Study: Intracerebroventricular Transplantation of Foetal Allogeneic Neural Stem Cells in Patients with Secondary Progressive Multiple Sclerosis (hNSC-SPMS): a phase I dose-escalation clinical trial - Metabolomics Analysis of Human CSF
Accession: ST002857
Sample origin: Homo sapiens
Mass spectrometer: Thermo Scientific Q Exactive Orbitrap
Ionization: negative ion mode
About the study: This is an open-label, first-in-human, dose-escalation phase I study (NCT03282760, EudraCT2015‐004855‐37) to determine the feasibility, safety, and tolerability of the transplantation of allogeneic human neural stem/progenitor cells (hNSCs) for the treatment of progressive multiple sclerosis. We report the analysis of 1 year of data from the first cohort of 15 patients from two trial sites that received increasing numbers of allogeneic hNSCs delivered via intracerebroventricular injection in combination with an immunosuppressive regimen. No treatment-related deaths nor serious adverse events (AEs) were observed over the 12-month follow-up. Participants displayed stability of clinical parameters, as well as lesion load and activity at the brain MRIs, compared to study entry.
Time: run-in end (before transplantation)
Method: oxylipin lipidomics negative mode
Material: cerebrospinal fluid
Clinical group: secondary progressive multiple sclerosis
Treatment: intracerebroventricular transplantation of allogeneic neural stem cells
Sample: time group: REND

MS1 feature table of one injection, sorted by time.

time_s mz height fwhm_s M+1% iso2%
111 191.0933 1.0e5 64 - -
111 166.0978 9.9e4 63 - -
111 146.0715 8.6e4 66 - -
111 193.9262 8.6e4 117 - -
111 174.0666 7.3e4 65 - -
111 147.9203 6.1e4 95 - -
111 194.9733 4.4e4 32 - -
111 183.0663 3.3e4 48 - -
111 232.1202 3.2e4 34 - -
111 129.0448 2.5e4 35 - -
111 260.1156 2.4e4 27 - -
111 212.0937 2.1e4 13 - -
112 225.0074 1.8e5 4 - -
112 244.1204 3.7e4 31 - -
112 249.1358 3.5e4 62 - -
112 158.0716 3.2e4 65 - -
112 161.0825 4.0e4 39 - -
112 174.0773 2.5e4 27 - -
112 226.0067 2.4e4 3 - -
112 199.0618 2.3e4 25 - -
112 117.9275 2.8e5 147 - -
112 176.0823 1.1e5 66 - -
112 205.1091 1.0e5 62 - -
112 190.0981 9.0e4 64 - -
112 105.0446 7.3e4 72 - -
112 186.0780 5.5e4 26 - -
112 202.0982 5.3e4 63 - -
112 165.0774 4.4e4 31 - -
112 231.1249 3.9e4 40 - -
112 219.1249 3.7e4 61 - -
112 140.0819 3.0e4 66 - -
112 118.9651 2.5e4 57 - -
112 258.1361 2.4e4 11 - -
112 236.9123 2.0e4 3 - -
113 138.0663 9.1e4 66 - -
113 230.1046 4.0e4 28 - -
113 218.1045 2.9e4 53 - -
113 275.1517 2.6e4 21 - -
113 160.0872 2.3e4 14 - -
113 214.0983 2.2e4 9 - -
113 217.1092 9.9e4 62 - -
113 215.0928 7.8e4 52 - -
113 229.1092 6.9e4 69 - -
113 180.1136 2.3e4 22 - -
113 210.0782 2.1e4 10 - -
114 118.9257 7.2e4 65 - -
114 192.9284 6.8e4 137 - -
114 118.0498 5.5e4 64 - -
114 255.0877 3.4e4 4 - -
114 140.0581 3.3e4 65 - -
115 174.8633 2.1e4 23 - -
116 149.9360 1.1e5 119 - -
116 148.9179 3.3e4 124 - -
116 114.9329 8.3e4 139 - -
116 191.9468 4.4e4 128 - -
116 136.8935 3.8e4 49 - -
116 118.9316 2.6e4 62 - -
116 243.0182 5.4e4 3 - -
116 225.0740 4.1e4 6 - -
117 157.0862 2.8e5 7 - -
117 200.1288 5.6e4 5 - -
117 236.1405 4.8e4 67 - -
118 176.0922 5.3e4 35 - -
118 174.8865 2.1e4 29 - -
118 127.0390 3.6e4 79 - -
118 147.9567 3.5e4 79 - -
119 328.9041 2.2e4 25 - -
120 216.8535 3.9e4 78 - -
120 179.0344 2.4e4 4 - -
121 146.9224 7.0e4 3 - -
121 155.1069 3.6e4 17 - -
121 213.0772 3.4e4 55 - -
122 273.0984 4.1e4 22 - -
123 187.9412 2.5e4 126 - -
123 288.0895 2.5e4 2 - -
123 146.9223 7.8e4 2 - -
125 297.1346 5.2e4 7 - -
125 343.1402 4.6e4 4 - -
125 224.0928 2.4e4 22 - -
125 256.1557 3.0e4 4 - -
125 141.0911 2.3e4 35 - -
125 212.1289 2.1e4 14 - -
126 276.0783 2.2e4 2 - -
126 118.9257 6.8e4 8 - -
126 335.9609 2.3e4 37 - -
126 178.9933 2.1e4 15 - -
127 146.9224 6.8e4 3 - -
127 154.9953 2.4e4 90 - -
127 239.9494 2.3e4 7 - -
127 249.9783 1.8e5 8 8 -
127 144.9225 5.3e4 99 - -
127 661.9981 2.3e4 20 - -
127 121.0284 1.4e5 176 - -
127 270.2158 2.4e4 89 - -
127 236.9122 2.2e4 12 - -
128 146.9224 7.3e4 22 - -
128 118.9256 7.0e4 4 - -
128 261.1355 4.1e4 47 - -
128 521.0829 2.6e4 85 - -
128 315.1453 2.2e4 17 - -
129 307.9843 2.0e5 6 - -
129 258.1713 3.6e4 4 - -
129 273.1351 3.5e4 43 - -
129 271.1191 3.1e4 32 - -
129 299.9348 2.1e5 6 - -
129 307.9480 1.3e5 5 - -
129 255.2331 1.2e5 147 - -
129 254.9369 1.1e5 5 - -
129 173.0813 9.5e4 71 - -
129 289.9061 8.9e4 5 - -
129 227.0925 5.3e4 18 - -
129 321.9999 4.3e4 7 - -
129 150.0119 2.9e4 10 - -
129 197.0816 2.8e4 41 - -
129 315.9199 2.8e4 5 - -
129 190.9494 2.8e4 29 - -
129 356.9875 2.5e4 5 - -
129 241.2172 2.3e4 79 - -
129 327.1452 2.2e4 18 - -
129 308.9836 2.1e4 5 - -
129 292.9863 2.1e4 4 - -
129 255.0108 2.3e5 5 - -
129 431.9616 1.9e5 5 21 -
129 281.0101 1.7e5 5 - -
129 220.9755 1.5e5 5 - -
129 247.9633 7.8e4 5 - -
129 355.0473 6.8e4 3 - -
129 265.9653 5.8e4 4 - -
129 227.0156 5.8e4 4 - -
129 267.9641 5.3e4 3 - -
129 223.9738 4.4e4 4 - -
129 308.9306 4.1e4 4 - -
129 307.9322 4.0e4 4 - -
129 349.9173 3.9e4 5 - -
129 304.9327 3.9e4 3 - -
129 381.0264 3.2e4 4 - -
129 255.1242 3.1e4 28 - -
129 595.1215 2.9e4 88 - -
129 300.9344 2.7e4 5 - -
129 313.1296 2.2e4 16 - -
129 301.0062 2.1e4 2 - -
129 324.9250 2.1e4 3 - -
130 211.0460 2.3e5 3 - -
130 382.0055 1.7e5 3 18 -
130 451.9884 1.2e5 3 31 16
130 419.9776 1.0e5 3 27 37
130 310.9315 8.8e4 5 - -
130 253.0151 8.1e4 5 - -
130 407.9843 6.7e4 4 - -
130 278.9944 5.5e4 4 - -
130 375.0534 5.3e4 3 - -
130 499.9495 4.7e4 4 - -
130 255.1967 4.4e4 140 - -
130 496.0146 3.8e4 3 - -
130 441.9593 3.7e4 3 - -
130 315.9294 3.2e4 5 - -
130 266.9627 3.1e4 4 - -
130 212.0453 3.0e4 2 - -
130 229.0114 3.0e4 3 - -
130 306.9310 2.8e4 3 - -
130 312.9343 2.5e4 3 - -
130 246.9668 2.4e4 3 - -
130 305.9692 2.4e4 3 - -
130 326.9257 2.4e4 5 - -
130 243.1238 8.1e4 13 - -
130 291.9032 6.2e4 5 - -
130 335.8887 4.1e4 5 - -
130 345.9587 2.8e4 8 - -
130 262.9704 2.6e4 3 - -
130 309.9812 2.3e4 6 - -
130 308.9924 2.3e4 3 - -
130 283.1190 2.1e4 21 - -
130 301.9318 7.8e4 6 - -
130 311.9605 4.9e4 6 - -
130 241.1084 4.4e4 48 - -
130 169.0863 3.9e4 77 - -
130 225.1130 3.8e4 21 - -
130 279.0309 3.8e4 5 - -
130 256.9337 3.5e4 4 - -
130 209.0667 3.2e4 75 - -
130 151.0392 2.7e4 43 - -
130 167.0706 2.2e4 51 - -
131 355.9875 1.2e5 6 - -
131 541.2661 5.2e4 3 - -
131 168.9886 3.0e4 19 - -
131 265.9738 2.4e4 5 - -
131 293.9688 2.3e4 4 - -
131 227.2015 2.2e4 87 - -
131 310.9631 9.1e4 6 - -
131 359.9462 7.5e4 6 - -
131 307.9687 5.8e4 6 - -
131 299.1503 3.3e4 26 - -
131 256.1557 2.7e4 4 - -
131 329.1611 2.5e4 24 - -
131 324.0157 2.3e4 4 - -
132 281.9686 8.7e4 7 - -
132 422.0710 4.4e4 2 - -
132 329.9730 2.9e4 2 - -
132 185.0997 2.9e4 2 - -
133 348.0338 3.7e4 3 - -
